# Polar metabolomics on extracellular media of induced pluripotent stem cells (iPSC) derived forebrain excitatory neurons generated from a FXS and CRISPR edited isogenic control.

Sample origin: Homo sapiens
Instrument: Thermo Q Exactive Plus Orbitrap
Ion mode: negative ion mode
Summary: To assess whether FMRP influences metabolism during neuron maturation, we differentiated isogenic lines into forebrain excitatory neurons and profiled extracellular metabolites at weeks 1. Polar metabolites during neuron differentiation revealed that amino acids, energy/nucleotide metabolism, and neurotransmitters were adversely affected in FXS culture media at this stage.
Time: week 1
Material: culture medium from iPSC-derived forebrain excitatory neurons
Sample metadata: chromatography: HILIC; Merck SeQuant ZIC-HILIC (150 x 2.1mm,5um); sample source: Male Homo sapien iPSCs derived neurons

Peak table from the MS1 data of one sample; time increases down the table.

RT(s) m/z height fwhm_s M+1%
455 187.073 5.6e4 12 -
455 231.100 4.4e4 9 -
455 231.107 4.3e4 7 -
455 289.070 4.1e4 10 -
455 182.824 3.7e4 10 -
455 335.902 3.1e4 13 -
455 275.097 3.0e4 7 -
455 312.909 3.0e5 14 26
455 248.114 8.0e4 11 -
455 257.925 6.8e4 14 -
455 275.936 4.5e4 14 -
456 258.921 2.7e5 14 -
456 138.874 2.4e5 13 -
456 212.093 1.8e5 17 -
456 175.024 1.6e5 12 -
456 218.104 1.0e5 23 -
456 211.931 8.2e4 17 -
456 177.859 7.9e4 19 -
456 140.872 7.9e4 14 -
456 253.085 7.0e4 25 -
456 144.865 6.6e4 14 -
456 170.046 6.2e4 10 -
456 202.803 5.8e4 14 -
456 176.858 4.7e4 12 -
456 259.921 4.3e4 13 -
456 159.905 4.3e4 10 -
456 277.932 3.3e4 13 -
456 221.067 3.0e4 4 -
456 274.094 1.2e5 10 -
456 336.899 9.2e4 14 -
456 396.077 3.2e4 10 -
456 340.104 3.1e4 13 -
458 168.831 2.8e5 14 -
458 346.891 1.6e5 12 -
458 180.859 9.8e4 20 -
458 311.912 8.6e4 14 -
458 350.050 5.0e4 9 19
458 259.985 3.9e4 7 -
458 103.039 3.7e4 12 -
458 168.102 3.6e4 7 -
